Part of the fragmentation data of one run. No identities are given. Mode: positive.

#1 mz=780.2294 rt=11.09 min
# m/z;Int.
524.132;100
777.289;72
778.250;66
525.124;58
617.284;38
512.113;36
776.448;35
373.127;34
777.242;32
201.083;30
313.174;30
341.198;30
776.355;29
388.041;28
778.425;28
447.055;26
146.068;26
203.037;26
323.069;26
749.258;26
775.446;26
293.020;25

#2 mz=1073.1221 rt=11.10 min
# m/z;Int.
937.257;100
938.260;59
939.255;24
1071.359;12
362.805;12
430.765;8
659.145;8
236.082;8
413.142;8
1027.176;7
1070.392;7
489.094;7
1070.336;7
353.921;6
226.035;6
875.342;6
940.268;6
1069.365;6
343.053;6
536.726;6
552.088;6
287.052;6

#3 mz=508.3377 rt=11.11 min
# m/z;Int.
505.430;100
506.414;67
370.682;66
242.286;64
199.997;63
431.279;59
276.212;57
358.157;57
313.284;56
441.326;55
335.103;53
119.980;51
137.046;51
505.584;51
442.874;50
163.151;49
237.024;49
168.983;48
263.146;48
439.163;48
469.331;47
505.320;47

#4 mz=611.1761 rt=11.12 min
# m/z;Int.
590.588;100
609.400;86
609.444;86
357.239;83
609.366;66
539.386;59
283.328;54
360.263;54
121.103;50
201.096;49
607.436;46
385.334;45
289.165;44
292.298;44
173.058;43
216.932;43
553.403;43
142.942;42
277.247;42
300.204;41
317.204;41
320.219;41

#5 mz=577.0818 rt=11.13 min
# m/z;Int.
575.427;100
535.270;57
536.270;19
319.224;10
461.232;8
507.274;8
435.250;6
506.238;5
534.265;5
320.231;5
371.166;5
537.269;5
550.328;5
279.189;4
463.285;4
507.138;4
517.263;4
447.216;4
549.322;4
574.414;4
573.503;4
226.952;4

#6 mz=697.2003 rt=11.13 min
# m/z;Int.
226.951;100
695.482;82
694.474;71
325.235;63
575.430;61
607.291;61
693.522;59
329.205;55
355.191;53
441.306;52
607.251;51
291.194;50
362.926;50
242.144;49
315.189;49
594.131;48
630.580;48
656.471;48
687.620;48
126.170;47
308.201;45
539.388;45

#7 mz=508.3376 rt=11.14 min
# m/z;Int.
505.417;100
506.414;94
508.338;50
423.856;48
505.822;45
425.373;44
300.111;43
207.178;42
193.131;41
498.877;41
211.136;41
275.227;39
135.004;38
469.349;38
290.277;37
429.912;36
456.178;36
470.342;36
270.323;35
191.073;34
389.274;34
393.309;34

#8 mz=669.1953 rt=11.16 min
# m/z;Int.
623.458;100
289.179;41
624.462;41
329.209;33
249.147;25
290.184;23
640.443;18
667.478;18
226.952;16
357.234;16
362.921;13
498.903;13
625.462;13
577.388;11
552.490;10
149.061;10
619.444;10
390.161;10
111.116;9
247.018;9
279.189;9
331.208;9

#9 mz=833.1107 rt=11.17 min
# m/z;Int.
831.488;100
575.284;39
830.736;34
248.091;33
226.950;30
577.284;27
555.220;25
831.578;25
576.284;24
166.085;21
578.290;18
702.866;18
249.096;14
426.265;14
153.056;14
372.251;14
302.117;13
97.103;12
796.527;12
199.123;12
158.969;12
829.480;12

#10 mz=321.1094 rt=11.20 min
# m/z;Int.
319.151;100
184.886;69
252.878;61
319.194;50
279.193;39
163.108;37
234.247;36
219.855;35
319.226;33
267.057;32
172.119;30
200.048;28
193.089;28
163.146;27
220.059;27
185.002;26
279.163;25

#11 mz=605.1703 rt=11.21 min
# m/z;Int.
603.449;100
602.456;57
563.366;49
564.377;36
159.134;34
522.320;32
502.711;31
281.131;27
107.088;27
352.141;26
361.289;26
450.233;25
193.120;25
195.100;24
308.298;24
342.251;24
406.320;24
283.307;24
280.294;23
486.504;23
541.251;23
583.559;23

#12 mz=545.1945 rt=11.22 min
# m/z;Int.
543.383;100
543.340;70
542.421;63
543.447;60
497.393;59
231.142;58
505.392;48
543.518;48
180.985;47
490.321;46
411.895;45
543.300;45
475.331;41
543.570;41
201.091;41
95.084;40
105.071;39
503.586;39
285.146;38
519.265;38
226.940;37
233.125;37

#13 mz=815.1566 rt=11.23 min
# m/z;Int.
747.500;100
748.504;39
469.276;16
749.505;16
520.293;6
519.296;6
470.282;5
769.483;5
813.506;4
335.263;3
681.417;3
750.514;3
281.059;3
414.221;3
813.561;2
812.562;2
285.238;2
299.082;2
371.221;2
770.487;2
259.080;2

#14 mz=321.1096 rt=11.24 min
# m/z;Int.
319.151;100
319.191;92
228.915;64
291.160;62
184.885;57
319.221;54
279.192;41
279.233;41
166.134;40
190.137;40

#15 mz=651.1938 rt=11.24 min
# m/z;Int.
333.203;100
648.496;66
341.240;64
647.482;63
334.203;62
317.205;43
315.192;40
648.463;38
249.151;38
357.239;38
565.387;37
606.418;37
564.416;36
525.342;34
219.186;31
524.371;31
648.927;31
186.804;31
277.215;31
609.404;31
331.234;30
605.421;30

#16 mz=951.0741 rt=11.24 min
# m/z;Int.
747.501;100
748.503;42
749.502;30
584.617;23
905.448;21
469.272;16
452.263;13
491.257;12
226.951;12
560.281;12
625.259;11
559.286;11
370.909;11
585.621;11
335.712;10
769.484;10
770.485;10
488.257;10
815.473;9
906.446;9
948.699;9
465.508;9

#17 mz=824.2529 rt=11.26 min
# m/z;Int.
582.595;100
822.591;53
611.633;50
244.003;31
160.108;26
584.596;26
193.132;26
214.971;26
809.751;24
136.065;23
822.691;22
279.200;21
244.999;20
775.546;20
107.053;20
137.056;20
175.154;20
357.187;20
618.580;20
726.598;20
277.116;19
368.380;19

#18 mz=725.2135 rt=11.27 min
# m/z;Int.
685.430;100
285.243;57
563.467;30
335.260;27
686.435;26
546.460;19
686.505;19
405.258;19
723.504;18
722.682;16
393.262;16
708.520;15
564.474;15
721.456;14
261.224;14
305.168;14
687.452;13
722.480;13
707.518;13
423.264;12
671.493;12
263.173;12

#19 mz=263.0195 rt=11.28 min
# m/z;Int.
261.132;100
261.323;10
261.082;9
221.189;9
242.225;8
142.125;8
219.862;8
190.989;7

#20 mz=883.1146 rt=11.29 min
# m/z;Int.
747.499;100
748.507;62
469.280;15
749.509;13
519.291;9
520.291;8
880.685;8
747.655;7
226.958;7
331.040;6
470.279;6
863.462;6
878.687;6
609.329;5
881.498;5
203.049;5
527.314;5
634.651;5
749.026;5
205.122;5
319.245;5
508.185;5

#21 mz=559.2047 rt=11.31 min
# m/z;Int.
557.427;100
285.241;82
279.195;51
499.286;45
500.284;42
555.875;37
546.464;33
498.277;33
482.056;32
557.322;30
516.518;29
109.101;28
319.152;28
225.181;27
346.074;25
330.211;24
542.439;24
328.217;24
247.134;23
213.069;23
280.212;23
322.860;23

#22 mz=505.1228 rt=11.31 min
# m/z;Int.
263.068;100
284.293;52
256.266;40
503.350;38
264.073;34
502.490;28
303.269;24
488.325;23
487.326;22
447.378;20
259.098;19
249.131;19
278.203;18
326.353;18
193.126;18
342.691;18
414.137;18
446.194;17
320.261;16
324.780;16
235.126;16
502.540;16

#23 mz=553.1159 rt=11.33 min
# m/z;Int.
497.128;100
498.131;26
441.080;11
550.464;9
551.463;7
499.137;6
551.178;6
385.037;4
551.299;3
496.143;3
551.336;3
317.135;3
282.231;3
291.020;3
304.111;3
509.623;3
294.128;3
508.384;3
225.120;3
244.056;3
501.248;3
199.043;2

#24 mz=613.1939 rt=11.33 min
# m/z;Int.
611.232;100
279.112;64
163.074;21
358.137;20
146.072;18
296.172;18
476.977;18
113.033;17
161.047;16
354.109;16
593.272;16
344.153;16
413.149;16
485.116;15
505.190;15
168.120;15
373.148;15
385.135;15
609.513;14
339.093;14
527.159;14
577.195;14

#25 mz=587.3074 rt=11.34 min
# m/z;Int.
584.266;100
311.163;81
585.285;64
149.087;62
301.120;62
159.071;60
277.097;55
257.114;52
517.256;52
584.206;52
268.213;51
109.068;48
135.081;48
421.310;48
107.056;47
216.998;47
261.140;46
584.683;44
161.085;43
306.193;43
468.239;43
585.182;43

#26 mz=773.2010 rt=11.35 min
# m/z;Int.
495.144;100
226.884;41
519.131;40
496.144;38
644.361;25
498.752;25
303.206;23
770.451;22
275.077;21
771.241;20
362.808;20
672.395;19
645.388;17
673.401;17
406.231;17
592.337;17
520.140;16
702.380;16
520.181;15
703.403;14
770.389;14
327.098;14

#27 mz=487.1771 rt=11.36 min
# m/z;Int.
485.200;100
466.326;52
185.016;49
355.849;46
485.074;45
352.707;42
373.098;42
484.384;41
249.074;40
425.223;39
172.065;38
261.092;38
485.140;38
352.079;37
355.057;37
247.052;36
484.156;35

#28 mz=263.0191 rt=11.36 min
# m/z;Int.
261.052;100
191.943;7
260.096;7
260.941;7
193.020;6
134.053;6
239.774;4

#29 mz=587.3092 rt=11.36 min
# m/z;Int.
585.276;100
585.238;63
584.265;57
250.191;52
133.067;49
584.327;45
131.062;44
173.076;43
357.141;43
475.222;42
316.384;41
485.054;40
407.136;39
584.428;39
316.136;38
432.144;37
325.222;36
572.279;34
297.101;32
336.151;32
570.455;32
163.091;31

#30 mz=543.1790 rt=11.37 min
# m/z;Int.
540.141;100
541.265;79
540.334;77
369.096;74
203.048;71
126.854;70
502.193;59
357.134;58
523.110;58
487.243;56
317.119;54
226.887;50
199.835;49
443.150;49
473.207;49
501.244;49
504.358;49
541.228;49
200.890;48
237.860;48
279.118;48
541.153;48

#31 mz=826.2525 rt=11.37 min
# m/z;Int.
824.302;100
823.243;13
214.896;12
582.393;12
610.419;11
226.869;8
583.398;6
430.782;6
611.416;5
362.786;5
482.114;5
465.105;5
824.428;4
216.895;4
156.027;4
226.907;4
690.356;4
599.602;4
796.251;4
148.071;4
264.186;4
691.351;4

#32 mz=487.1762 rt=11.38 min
# m/z;Int.
485.171;100
287.100;64
216.851;53
243.849;49
484.942;48
485.123;48
256.172;46
483.347;46
275.098;44
316.108;44
343.986;44
251.017;42
259.075;42
341.136;42
430.774;42
226.873;41
460.069;41
221.106;40
472.006;40
484.371;40

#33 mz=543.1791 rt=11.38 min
# m/z;Int.
203.032;100
279.101;82
541.263;68
263.995;46
495.398;43
275.061;41
541.059;41
302.074;40
174.025;39
184.043;38
200.886;37
208.104;36
286.888;36
133.050;35
258.988;35
275.088;35
185.065;34
243.051;33
287.093;33
487.230;33
540.180;33
390.706;32

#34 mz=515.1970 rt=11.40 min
# m/z;Int.
192.986;100
236.945;69
193.988;19
237.950;12
472.096;8
335.077;7
439.479;7
511.488;7
511.963;7
165.939;7
187.970;6
198.962;6
429.057;6
471.087;6
201.863;5
218.999;5
231.220;5
260.999;5
449.039;5
478.938;5
151.007;5
210.818;5

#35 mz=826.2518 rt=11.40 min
# m/z;Int.
824.015;100
822.960;12
582.188;12
610.200;10
583.190;10
242.840;7
292.918;6
214.819;6
822.004;6
823.002;6
587.137;6
216.828;6
611.206;5
262.939;5
464.949;5
199.999;4
145.972;4
216.770;4
794.984;4
805.410;4
404.948;4
495.988;4

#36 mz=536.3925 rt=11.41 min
# m/z;Int.
533.030;100
453.466;95
520.105;89
534.050;86
534.220;77
325.130;71
226.793;70
396.906;68
469.485;64
284.133;62
490.126;62
534.888;62
158.854;61
260.012;61
285.140;61
497.056;57
533.972;56
534.441;56
196.974;54
248.972;54
474.031;54
344.033;51

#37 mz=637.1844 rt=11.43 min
# m/z;Int.
226.874;100
362.802;60
158.911;57
635.232;52
634.247;50
567.702;48
634.182;44
430.767;43
633.236;39
318.104;36
385.138;35
634.302;32
635.304;29
187.087;26
376.182;25
381.100;25
363.807;24
249.060;24
381.896;22
458.164;22
319.123;21
348.100;21

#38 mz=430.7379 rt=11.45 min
# m/z;Int.
226.874;100
158.912;20
227.875;19
428.082;19
294.840;13
429.168;11
362.797;9
429.038;8
428.135;7
254.021;6
363.065;5
233.063;5
352.781;5
153.001;5
384.073;5
410.152;5
393.485;5
396.256;5
374.024;5
313.101;4
428.943;4
150.984;4

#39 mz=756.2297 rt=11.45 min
# m/z;Int.
158.065;100
754.416;52
712.133;42
754.471;40
408.160;37
754.288;36
379.078;36
287.101;33
267.079;32
752.406;32
621.233;32
753.419;31
721.249;30
356.052;29
721.934;29
711.125;28
753.296;28
173.056;27
261.062;27
306.103;27
345.084;27
146.081;26

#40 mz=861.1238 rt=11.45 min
# m/z;Int.
583.055;100
859.226;40
857.207;35
248.011;28
601.092;27
858.287;23
371.102;23
218.843;23
858.207;23
858.482;19
605.029;17
167.013;15
226.880;15
677.403;15
857.468;15
146.057;14
231.059;14
147.015;14
415.090;14
584.045;14
585.045;14
800.251;14

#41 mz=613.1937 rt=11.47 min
# m/z;Int.
279.096;100
357.116;92
611.210;62
565.372;57
610.233;33
315.082;29
310.200;25
566.369;25
280.096;21
609.464;19
610.421;19
571.208;19
555.208;19
358.115;18

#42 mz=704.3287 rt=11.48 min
# m/z;Int.
702.409;100
430.767;99
701.281;96
702.345;83
158.909;65
226.872;62
362.807;60
566.689;51
302.185;50
701.140;49
309.093;48
257.106;47
498.723;46
689.432;46
232.995;44
237.175;44
437.232;44
495.084;44
669.224;44
686.165;44
345.124;44
402.123;43

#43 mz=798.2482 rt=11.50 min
# m/z;Int.
436.267;100
584.612;74
771.527;62
557.585;61
465.268;58
214.971;56
585.622;52
796.553;45
795.508;42
585.588;37
129.074;35
243.003;34
672.599;33
556.583;33
794.761;33
507.273;32
211.205;32
248.090;32
522.168;32
144.156;31
191.079;30
267.194;30

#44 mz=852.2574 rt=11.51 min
# m/z;Int.
850.600;100
608.609;20
783.423;14
848.591;13
848.655;13
136.056;11
319.230;11
609.618;10
214.964;10
315.058;9
653.461;8
267.214;8
848.640;8
634.620;8
679.425;8
637.629;7
411.161;7
514.894;7
535.259;7
105.075;7
596.365;7
231.060;7

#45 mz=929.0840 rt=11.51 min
# m/z;Int.
861.479;100
862.479;58
520.239;33
863.486;27
548.274;19
547.271;17
460.221;15
487.238;14
574.252;14
925.646;13
793.819;13
926.655;13
607.251;13
606.286;12
708.425;12
606.237;12
284.069;11
328.184;11
568.268;11
385.189;11
492.246;11
152.067;11

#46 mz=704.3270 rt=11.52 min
# m/z;Int.
226.952;100
430.915;99
702.584;53
347.222;51
634.410;49
701.498;49
498.907;47
702.491;46
701.425;42
362.929;40
701.385;38
290.261;38
551.323;35
588.485;34
701.566;33
533.411;32
107.963;31
226.926;31
461.328;31
581.414;31
700.561;31
656.447;30

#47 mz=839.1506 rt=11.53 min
# m/z;Int.
704.618;100
613.477;76
226.950;29
614.487;28
835.467;27
836.466;23
837.580;23
836.607;20
705.618;20
706.621;17
430.914;15
555.216;15
375.248;14
223.132;14
376.259;13
835.596;11
175.122;11
425.218;11
566.897;11
313.285;11
158.962;10
461.229;10

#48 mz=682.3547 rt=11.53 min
# m/z;Int.
282.280;100
300.290;62
283.283;60
264.269;56
664.619;41
665.626;37
265.265;36
301.288;36
249.146;27
316.219;27
252.273;27
383.148;26
610.046;25
249.100;24
636.461;24
666.625;24
282.836;24
614.441;24
678.468;24
289.177;23
650.891;22
205.119;22

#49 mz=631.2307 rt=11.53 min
# m/z;Int.
629.469;100
375.254;36
249.150;32
317.207;32
628.499;31
315.192;25
357.235;23
629.431;23
627.531;21
541.390;18
430.919;17
627.451;16
305.219;15
233.186;14
207.176;14
285.181;14
527.430;14
158.972;14
214.148;14
628.414;14
136.119;13
305.284;13

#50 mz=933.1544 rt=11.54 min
# m/z;Int.
861.476;100
862.473;77
929.466;69
520.246;59
583.251;51
930.465;46
606.283;33
863.479;31
548.282;29
521.248;27
492.252;26
519.238;24
462.223;23
460.225;23
549.213;20
703.359;20
695.293;20
607.281;19
546.258;19
505.219;18
928.683;18
901.541;18

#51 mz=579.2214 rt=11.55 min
# m/z;Int.
577.112;100
535.084;71
577.222;43
226.875;26
492.380;26
536.080;23
282.226;17
576.667;16
510.392;16
325.771;15
145.053;15
214.930;15
337.120;15
435.104;15
496.142;15
563.880;15
537.081;14
575.219;14
576.275;14
430.761;14
279.082;14
171.061;13

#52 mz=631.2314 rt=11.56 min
# m/z;Int.
629.254;100
628.254;55
371.098;51
359.131;44
226.870;43
279.101;42
375.123;41
498.717;37
574.280;36
158.910;35
403.138;33
385.035;29
627.235;29
430.760;28
434.186;28
519.180;28
317.102;27
333.091;27
535.105;26
212.029;26
357.101;25
227.056;24

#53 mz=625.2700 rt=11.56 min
# m/z;Int.
305.068;100
623.214;83
317.085;79
341.236;78
539.297;58
282.185;55
607.319;55
249.060;53
591.197;53
263.048;51
520.400;51
293.108;50
371.091;50
379.069;50
399.044;48
389.154;47
541.193;45
388.146;43
181.209;42
277.108;42
334.163;42
487.059;42

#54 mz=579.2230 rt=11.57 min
# m/z;Int.
577.021;100
576.910;65
534.893;26
333.005;19
506.915;17
535.898;17
268.130;13
507.917;13
577.138;12
442.774;12
469.036;11
122.958;11
437.977;11
145.009;10
397.979;10
561.399;10
196.991;10
201.021;10
314.104;10
333.944;10
242.080;10
576.104;9

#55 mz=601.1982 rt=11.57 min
# m/z;Int.
232.950;100
374.987;99
599.011;80
372.971;77
287.974;70
599.028;68
274.966;66
226.790;65
435.036;62
174.997;56
346.982;51
501.999;49
431.147;45
117.014;44
316.980;44
158.851;43
275.974;43
302.964;43
599.162;43
268.120;42
294.735;42
330.962;42

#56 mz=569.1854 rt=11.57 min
# m/z;Int.
278.999;100
530.155;33
312.991;26
280.001;21
282.074;20
566.231;18
567.031;15
246.959;14
567.171;14
288.988;12
566.180;12
290.986;11
314.055;11
308.998;11
327.008;11
228.078;10
554.037;10
565.179;10
275.001;10
291.774;10
322.123;10
362.674;10

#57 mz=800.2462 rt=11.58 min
# m/z;Int.
798.019;100
556.190;15
796.887;10
584.201;9
451.977;8
698.122;8
135.956;8
292.919;8
214.824;8
260.960;7
557.921;7
518.927;7
679.131;7
795.989;7
242.831;6
542.878;6
649.980;6
771.985;6
464.949;6
106.979;6
244.840;6
797.026;6

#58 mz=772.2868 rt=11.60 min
# m/z;Int.
704.123;100
705.128;40
706.131;12
769.026;12
770.023;8
246.059;6
672.139;5
702.107;5
727.090;5
644.132;5
768.966;5
769.983;5
588.151;5
725.031;5
770.763;4
289.076;4
635.984;4
226.796;4
673.135;4
769.100;4
518.924;4
770.132;4

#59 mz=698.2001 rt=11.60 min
# m/z;Int.
695.026;100
374.993;70
696.012;61
694.033;57
632.047;53
311.080;47
631.046;47
378.001;41
403.684;41
289.982;40
312.967;36
318.993;36
278.062;36
249.975;34
248.974;34
398.965;34
638.990;34
681.043;34
396.989;33
577.073;33
695.951;33
440.004;32

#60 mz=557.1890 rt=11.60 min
# m/z;Int.
554.029;100
555.014;95
279.011;83
208.034;48
526.732;44
158.858;39
161.977;39
329.016;39
359.897;39
553.985;38
554.956;38
555.444;38
524.001;37
260.716;36
279.041;36
331.992;36
554.512;36
256.076;34
523.632;34
176.934;33
510.222;33
123.033;31

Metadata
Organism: Cyanobacteria
Instrument: maXis
Preparation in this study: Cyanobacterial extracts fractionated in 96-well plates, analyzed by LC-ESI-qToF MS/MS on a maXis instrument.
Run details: method: LC-ESI-qToF MS/MS, maXis
Study: Cyanobacteria
